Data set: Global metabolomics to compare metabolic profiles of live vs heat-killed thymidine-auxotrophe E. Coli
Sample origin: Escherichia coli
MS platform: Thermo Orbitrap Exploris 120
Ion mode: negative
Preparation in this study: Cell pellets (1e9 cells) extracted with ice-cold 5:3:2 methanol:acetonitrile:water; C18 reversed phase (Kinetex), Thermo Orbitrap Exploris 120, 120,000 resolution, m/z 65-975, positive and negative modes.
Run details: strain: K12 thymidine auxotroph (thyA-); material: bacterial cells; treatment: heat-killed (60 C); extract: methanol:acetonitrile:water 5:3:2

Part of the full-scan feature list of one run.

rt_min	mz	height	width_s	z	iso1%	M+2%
3.33	792.404	9.7e4	6	-	-	-
3.33	583.431	5.8e4	3	-	-	-
3.33	344.170	3.0e5	6	-	-	-
3.33	703.600	2.4e5	5	-	-	-
3.33	822.649	2.2e5	24	-	-	-
3.33	84.615	1.4e5	3	-	-	-
3.33	280.047	1.4e5	44	-	-	-
3.33	355.029	1.3e5	6	-	-	-
3.33	759.529	1.1e5	5	-	-	-
3.33	138.890	1.0e5	2	-	-	-
3.34	677.519	3.1e5	4	-	-	-
3.34	749.350	2.9e5	2	1	50	48
3.34	611.384	1.3e5	26	-	-	-
3.34	726.589	1.3e5	9	-	-	-
3.34	661.359	1.2e5	3	-	-	-
3.34	169.389	1.1e5	1	-	-	-
3.34	799.553	7.4e4	3	-	-	-
3.34	367.246	3.1e5	9	-	-	-
3.34	470.261	2.2e5	30	-	-	-
3.34	474.388	1.2e5	3	-	-	-
3.35	787.549	4.4e5	4	1	31	-
3.35	366.222	1.3e5	8	-	-	-
3.35	137.024	9.5e4	3	-	-	-
3.35	218.941	1.0e5	4	-	-	-
3.36	833.504	8.3e4	3	-	-	-
3.36	798.559	8.1e4	6	-	-	-
3.36	413.231	7.9e4	4	-	-	-
3.36	285.083	7.6e4	2	-	-	-
3.36	751.586	5.9e5	38	-	-	-
3.36	369.268	5.9e5	9	-	-	-
3.36	710.566	2.0e5	16	-	-	-
3.36	127.341	1.7e5	4	-	-	-
3.36	667.314	1.6e5	4	-	-	-
3.36	750.628	1.4e5	2	-	-	-
3.36	169.388	1.3e5	2	-	-	-
3.36	529.297	1.1e5	6	-	-	-
3.36	161.914	7.9e4	2	-	-	-
3.36	169.834	1.9e5	11	-	-	-
3.36	398.258	1.5e5	12	-	-	-
3.36	547.235	1.2e5	8	-	-	-
3.36	136.899	1.1e5	4	-	-	-
3.36	695.542	1.1e5	5	-	-	-
3.36	611.329	1.0e5	3	-	-	-
3.36	365.231	7.2e4	2	-	-	-
3.36	704.591	6.9e4	4	-	-	-
3.37	97.328	7.4e4	15	-	-	-
3.37	727.592	1.3e5	4	-	-	-
3.37	158.912	9.9e4	5	-	-	-
3.38	248.080	3.0e5	7	-	-	-
3.38	80.002	1.8e5	5	-	-	-
3.38	493.188	1.3e5	28	-	-	-
3.38	197.077	1.2e5	8	-	-	-
3.38	685.555	1.2e5	1	-	-	-
3.38	299.044	1.1e5	2	-	-	-
3.38	239.094	1.1e5	2	-	-	-
3.38	266.151	1.0e5	2	-	-	-
3.38	160.911	1.0e5	3	-	-	-
3.38	419.169	8.4e4	4	-	-	-
3.38	691.529	8.3e4	4	-	-	-
3.38	396.296	8.2e4	1	-	-	-
3.38	444.262	2.7e5	12	-	-	-
3.38	714.580	2.7e5	5	-	-	-
3.38	712.573	2.4e5	14	-	-	-
3.38	770.674	2.0e5	3	-	-	-
3.38	703.591	1.7e5	3	-	-	-
3.38	725.284	1.3e5	4	-	-	-
3.38	377.299	1.2e5	3	-	-	-
3.38	87.009	1.2e5	13	-	-	-
3.38	899.624	1.0e5	5	-	-	-
3.38	746.452	8.9e4	1	-	-	-
3.38	339.230	8.5e4	2	-	-	-
3.38	434.168	8.0e4	2	-	-	-
3.38	425.071	7.2e4	4	-	-	-
3.39	722.606	6.8e5	22	-	-	-
3.39	715.583	4.4e5	24	1	66	-
3.39	367.246	3.0e5	6	-	-	-
3.39	707.556	1.7e5	12	-	-	-
3.39	686.557	1.1e5	5	-	-	-
3.39	817.492	8.9e4	2	-	-	-
3.39	623.216	8.7e4	4	-	-	-
3.39	630.370	7.9e4	3	-	-	-
3.39	705.581	3.5e5	18	-	-	-
3.39	677.512	2.9e5	55	-	-	-
3.39	365.284	2.5e5	4	-	-	-
3.39	389.293	1.7e5	19	-	-	-
3.39	779.562	1.3e5	8	-	-	-
3.39	677.599	1.2e5	3	-	-	-
3.39	114.949	1.0e5	2	-	-	-
3.39	309.174	9.6e4	3	-	-	-
3.40	407.061	1.5e5	6	-	-	-
3.40	702.540	1.5e5	19	-	-	-
3.40	251.096	1.4e5	16	-	-	-
3.40	402.143	1.4e5	3	-	-	-
3.40	141.017	1.3e5	14	-	-	-
3.40	501.230	1.3e5	2	-	-	-
3.40	72.993	1.2e5	5	-	-	-
3.40	72.607	1.1e5	54	-	-	-
3.40	724.582	9.4e4	9	-	-	-
3.40	484.331	9.4e4	3	-	-	-
3.40	405.135	8.4e4	3	-	-	-
3.40	680.478	8.2e4	2	-	-	-
3.40	590.382	8.1e4	2	-	-	-
3.40	682.545	6.7e5	40	-	-	-
3.40	403.138	5.1e5	45	-	-	-
3.40	731.436	4.8e5	50	-	-	-
3.40	718.593	4.6e5	24	-	-	-
3.40	648.308	3.7e5	51	-	-	-
3.40	711.569	3.3e5	18	-	-	-
3.40	110.899	2.7e5	12	-	-	-
3.40	91.317	2.7e5	7	-	-	-
3.40	134.897	2.2e5	5	-	-	-
3.40	127.341	1.9e5	2	-	-	-
3.40	791.403	1.8e5	8	-	-	-
3.40	749.625	1.7e5	12	-	-	-
3.40	740.516	1.3e5	12	-	-	-
3.40	703.543	1.3e5	10	-	-	-
3.40	288.073	1.1e5	12	-	-	-
3.40	75.507	1.1e5	39	-	-	-
3.40	783.575	1.0e5	6	-	-	-
3.41	367.273	4.2e5	2	-	-	-
3.41	625.560	4.1e5	2	1	42	-
3.41	437.305	3.6e5	26	1	35	64
3.41	70.946	1.8e5	4	-	-	-
3.41	291.066	1.7e5	18	-	-	-
3.41	135.902	1.6e5	5	-	-	-
3.41	690.571	1.5e5	3	-	-	-
3.41	351.231	1.4e5	11	-	-	-
3.41	169.389	1.2e5	3	-	-	-
3.41	415.292	1.1e5	2	-	-	-
3.41	307.195	9.2e4	4	-	-	-
3.41	119.947	8.4e4	2	-	-	-
3.41	773.467	6.7e4	2	-	-	-
3.41	395.239	1.3e5	16	-	-	-
3.41	538.396	1.3e5	20	-	-	-
3.41	705.550	1.2e5	17	-	-	-
3.41	91.816	1.1e5	6	-	-	-
3.41	348.093	1.0e5	3	-	-	-
3.41	127.841	1.0e5	60	-	-	-
3.41	396.296	9.5e4	3	-	-	-
3.41	169.640	6.1e4	2	-	-	-
3.41	331.241	4.6e5	2	1	24	32
3.41	345.168	3.7e5	45	-	-	-
3.41	391.252	2.1e5	2	-	-	-
3.41	690.508	1.5e5	5	-	-	-
3.41	726.501	1.5e5	20	-	-	-
3.41	824.647	1.3e5	16	-	-	-
3.41	329.288	1.2e5	11	-	-	-
3.41	541.297	1.0e5	2	-	-	-
3.41	370.269	8.3e4	2	-	-	-
3.41	409.058	7.7e4	3	-	-	-
3.42	677.519	2.3e5	5	-	-	-
3.42	708.560	1.9e5	8	-	-	-
3.42	135.971	1.3e5	9	-	-	-
3.42	774.482	1.2e5	4	-	-	-
3.42	755.546	1.1e5	14	-	-	-
3.42	345.174	1.0e5	8	-	-	-
3.42	110.976	9.9e4	16	-	-	-
3.42	162.866	8.7e4	4	-	-	-
3.42	119.024	7.3e4	2	-	-	-
3.42	547.422	1.7e5	21	-	-	-
3.42	366.284	9.8e4	1	-	-	-
3.43	344.170	2.7e5	2	-	-	-
3.43	239.094	9.5e4	4	-	-	-
3.43	519.258	7.4e4	3	-	-	-
3.43	752.589	3.1e5	31	-	-	-
3.43	121.029	1.6e5	7	-	-	-
3.43	694.547	1.2e5	5	-	-	-
3.43	339.230	9.9e4	5	-	-	-
3.43	792.406	8.3e4	2	-	-	-
3.43	371.254	8.1e4	2	-	-	-
3.43	266.151	7.3e4	2	-	-	-
3.44	713.576	4.4e5	17	-	-	-
3.44	474.388	1.7e5	3	-	-	-
3.44	727.496	1.6e5	31	-	-	-
3.44	127.341	1.6e5	2	-	-	-
3.44	591.342	1.6e5	3	-	-	-
3.44	657.457	1.5e5	6	-	-	-
3.44	765.656	1.2e5	2	-	-	-
3.44	341.161	1.1e5	2	-	-	-
3.44	361.278	1.1e5	6	-	-	-
3.44	618.485	8.2e4	6	-	-	-
3.44	833.505	7.4e4	4	-	-	-
3.44	690.498	2.0e5	5	-	-	-
3.44	701.539	1.4e5	15	-	-	-
3.44	747.619	1.0e5	3	-	-	-
3.44	517.261	9.7e4	5	-	-	-
3.44	315.254	9.4e4	3	-	-	-
3.44	835.582	8.2e4	4	-	-	-
3.44	118.016	8.1e4	2	-	-	-
3.45	738.519	2.6e5	33	-	-	-
3.45	286.969	1.7e5	17	-	-	-
3.45	407.061	1.3e5	5	-	-	-
3.45	523.216	8.9e4	8	-	-	-
3.45	661.358	6.7e4	4	-	-	-
3.45	80.975	1.9e5	26	-	-	-
3.45	523.341	1.0e5	2	-	-	-
3.45	410.294	9.4e4	2	-	-	-
3.45	565.245	8.7e4	3	-	-	-
3.45	525.357	8.5e4	4	-	-	-
3.45	146.997	2.1e5	2	-	-	-
3.45	369.241	1.3e5	12	-	-	-
3.45	824.647	1.3e5	9	-	-	-
3.45	767.663	1.2e5	11	-	-	-
3.45	686.477	1.1e5	8	-	-	-
3.45	398.258	1.1e5	3	-	-	-
3.45	156.866	1.1e5	2	-	-	-
3.45	377.299	9.9e4	4	-	-	-
3.45	145.027	9.4e4	2	-	-	-
3.45	75.009	9.0e4	4	-	-	-
3.45	793.401	8.4e4	3	-	-	-
3.45	772.466	8.1e4	2	-	-	-
3.45	448.238	6.8e4	3	-	-	-
3.45	77.955	5.8e4	2	-	-	-
3.46	407.266	1.4e5	9	-	-	-
3.46	794.580	1.1e5	11	-	-	-
3.46	114.949	1.0e5	5	-	-	-
3.46	509.342	1.8e5	3	-	-	-
3.46	93.001	9.5e4	4	-	-	-
3.46	722.576	6.9e4	2	-	-	-
3.46	306.197	6.8e4	2	-	-	-
3.47	717.590	6.2e5	24	-	-	-
3.47	720.600	5.1e5	25	-	-	-
3.47	149.995	1.0e5	5	-	-	-
3.47	723.579	9.3e4	5	-	-	-
3.47	725.283	8.3e4	2	-	-	-
3.47	91.317	2.2e5	4	-	-	-
3.47	582.404	2.1e5	21	-	-	-
3.47	287.994	1.8e5	22	-	-	-
3.47	127.341	1.7e5	6	-	-	-
3.47	539.390	1.5e5	8	-	-	-
3.47	119.947	1.3e5	6	-	-	-
3.47	118.016	1.2e5	17	-	-	-
3.47	513.303	1.2e5	19	-	-	-
3.47	592.336	1.1e5	9	-	-	-
3.47	109.016	9.1e4	2	-	-	-
3.47	392.317	8.6e4	6	-	-	-
3.47	684.551	7.0e4	3	-	-	-
3.48	389.293	1.5e5	7	-	-	-
3.48	685.554	1.4e5	3	-	-	-
3.48	169.389	1.1e5	2	-	-	-
3.48	764.654	1.0e5	1	-	-	-
3.48	728.498	1.0e5	5	-	-	-
3.48	809.577	7.1e4	2	-	-	-
3.48	365.250	5.2e5	4	-	-	-
3.48	365.283	3.5e5	3	-	-	-
3.48	713.426	3.0e5	28	-	-	-
3.48	367.246	2.8e5	5	-	-	-
3.48	694.270	1.4e5	6	-	-	-
3.48	452.278	8.5e4	2	-	-	-
3.48	97.328	6.6e4	4	-	-	-
3.49	306.201	1.2e5	6	-	-	-
3.49	365.239	1.0e5	6	-	-	-
3.49	792.405	1.0e5	7	-	-	-
3.49	746.452	1.0e5	4	-	-	-
3.50	369.268	5.1e5	14	-	-	-
3.50	154.869	1.6e5	4	-	-	-
3.50	72.943	1.5e5	18	-	-	-
3.50	707.578	2.1e5	4	-	-	-
3.50	509.394	1.5e5	2	-	-	-
3.50	169.389	1.2e5	2	-	-	-
3.50	149.905	1.0e5	7	-	-	-
3.50	285.083	8.0e4	1	-	-	-
3.50	693.545	2.5e5	5	-	-	-
3.50	753.590	1.4e5	6	-	-	-
3.50	169.834	1.1e5	5	-	-	-
3.50	747.619	1.0e5	4	-	-	-
3.50	468.290	8.2e4	1	-	-	-
3.50	161.914	7.8e4	3	-	-	-
3.50	266.151	7.8e4	3	-	-	-
3.51	444.261	2.3e5	4	-	-	-
3.51	157.863	1.2e5	5	-	-	-
3.51	604.355	7.3e4	2	-	-	-
3.51	749.534	4.8e5	4	-	-	-
3.51	147.959	2.3e5	1	-	-	-
3.51	220.938	1.0e5	4	-	-	-
3.52	718.526	1.4e5	6	-	-	-
3.52	125.900	1.2e5	7	-	-	-
3.52	397.235	1.1e5	10	-	-	-
3.52	721.573	9.2e4	2	-	-	-
3.52	348.093	9.8e4	5	-	-	-
3.52	160.869	8.6e4	2	-	-	-
3.53	775.549	6.6e5	4	1	46	26
3.53	218.941	1.2e5	9	-	-	-
3.53	398.258	1.2e5	4	-	-	-
3.53	501.230	7.1e4	3	-	-	-
3.53	733.434	2.3e5	18	-	-	-
3.53	91.317	1.8e5	2	-	-	-
3.53	134.897	1.4e5	1	-	-	-
3.53	169.389	1.2e5	1	-	-	-
3.53	769.671	6.9e4	4	-	-	-
3.54	750.537	1.7e5	6	1	69	-
3.54	797.556	1.2e5	13	-	-	-
3.54	281.129	1.1e5	3	-	-	-
3.54	128.035	1.0e5	15	-	-	-
3.54	704.591	7.2e4	2	-	-	-
3.54	833.505	9.7e4	6	-	-	-
3.54	349.073	8.4e4	3	-	-	-
3.54	365.294	7.4e4	2	-	-	-
3.54	288.966	6.1e4	2	-	-	-
3.55	489.372	1.6e5	6	-	-	-
3.55	91.816	1.0e5	9	-	-	-
3.55	169.016	8.0e4	2	-	-	-
3.55	581.402	4.1e5	38	-	-	-
3.55	420.153	2.9e5	7	-	-	-
3.55	402.141	1.8e5	10	-	-	-
3.55	336.966	1.2e5	12	-	-	-
3.55	407.266	1.1e5	2	-	-	-
3.55	339.230	1.1e5	5	-	-	-
3.55	666.319	9.2e4	2	-	-	-
3.55	569.344	8.5e4	4	-	-	-
3.55	429.245	8.4e4	5	-	-	-
3.55	484.331	8.1e4	2	-	-	-
3.55	765.656	8.0e4	3	-	-	-
3.55	615.371	7.3e4	3	-	-	-
3.55	419.133	6.9e4	1	-	-	-
3.56	365.250	4.6e5	14	-	-	-
3.56	753.639	1.9e5	3	-	-	-
3.56	127.341	1.7e5	3	-	-	-
3.56	138.890	1.3e5	12	-	-	-
3.56	591.344	1.2e5	3	-	-	-
3.56	575.248	1.2e5	8	-	-	-
3.56	798.593	1.2e5	6	-	-	-
3.56	509.393	1.2e5	2	-	-	-
3.56	355.029	1.2e5	11	-	-	-
3.56	419.169	1.2e5	10	-	-	-
3.56	690.571	1.1e5	4	-	-	-
3.56	753.591	1.1e5	4	-	-	-
3.56	158.912	8.0e4	3	-	-	-
3.56	737.517	5.5e5	36	-	-	-
3.56	705.582	3.8e5	11	-	-	-
3.56	595.450	3.6e5	45	-	-	-
3.56	91.317	2.0e5	1	-	-	-
3.56	751.632	2.0e5	2	-	-	-
3.56	754.550	1.9e5	15	-	-	-
3.56	169.389	1.2e5	2	-	-	-
3.56	351.069	1.1e5	7	-	-	-
3.56	716.425	1.1e5	5	-	-	-
3.56	452.278	1.0e5	5	-	-	-
3.56	132.868	8.9e4	2	-	-	-
3.56	204.992	8.9e4	6	-	-	-
3.57	704.487	3.0e5	7	1	46	-
3.57	134.897	1.6e5	3	-	-	-
3.57	445.372	1.2e5	4	-	-	-
3.57	589.469	1.1e5	3	-	-	-
3.57	547.235	1.0e5	3	-	-	-
3.57	478.294	9.8e4	6	-	-	-
3.58	379.252	5.4e5	2	-	-	-
3.58	367.249	1.9e5	5	-	-	-
3.58	281.044	1.1e5	2	-	-	-
3.58	750.628	1.2e5	6	-	-	-
3.58	517.261	9.2e4	5	-	-	-
3.58	592.336	9.1e4	3	-	-	-
3.58	925.844	8.6e4	2	-	-	-
3.58	371.254	8.0e4	1	-	-	-
3.59	278.050	4.0e5	11	1	17	-
3.59	739.514	2.6e5	30	-	-	-
3.59	757.657	1.8e5	3	1	59	-
3.59	448.239	1.4e5	6	-	-	-
3.59	705.550	1.2e5	3	-	-	-
3.59	365.289	1.0e5	2	-	-	-
3.59	652.518	2.0e5	6	-	-	-
3.59	526.378	2.0e5	3	-	-	-
3.59	361.278	1.4e5	5	-	-	-
3.59	845.591	1.2e5	8	-	-	-
3.59	611.384	9.6e4	2	-	-	-
3.59	767.663	9.1e4	3	-	-	-
3.59	370.262	5.7e5	40	-	-	-
3.59	91.317	2.2e5	5	-	-	-
3.59	91.816	1.2e5	7	-	-	-
3.59	379.082	9.9e4	2	-	-	-
3.59	728.498	8.5e4	3	-	-	-
3.59	404.139	8.0e4	3	-	-	-
3.59	109.016	6.9e4	2	-	-	-
3.60	75.009	1.1e5	3	-	-	-
3.60	525.357	8.6e4	2	-	-	-
3.60	444.261	2.1e5	4	-	-	-
3.60	145.027	7.6e4	4	-	-	-
3.60	584.401	7.3e4	6	-	-	-
3.61	351.087	1.4e5	24	-	-	-
3.61	759.528	1.2e5	13	-	-	-
3.61	413.231	1.1e5	5	-	-	-
3.61	772.467	9.9e4	3	-	-	-
3.61	631.366	1.1e5	2	-	-	-
3.61	899.624	9.7e4	8	-	-	-
3.61	398.258	7.6e4	2	-	-	-
3.62	367.246	3.0e5	12	-	-	-
3.62	197.077	1.3e5	14	-	-	-
3.62	591.343	1.1e5	3	-	-	-
3.62	142.973	1.0e5	4	-	-	-
3.62	136.026	1.0e5	10	-	-	-
3.62	348.093	8.5e4	4	-	-	-
3.62	156.866	7.6e4	1	-	-	-
3.62	501.230	7.0e4	3	-	-	-
3.62	365.253	4.0e5	7	-	-	-
3.62	493.188	1.4e5	14	-	-	-
3.62	419.133	1.0e5	3	-	-	-
3.63	275.071	3.5e5	26	-	-	-
3.63	345.175	9.1e4	6	-	-	-
3.63	448.239	6.2e4	2	-	-	-
3.63	75.617	2.8e5	41	-	-	-
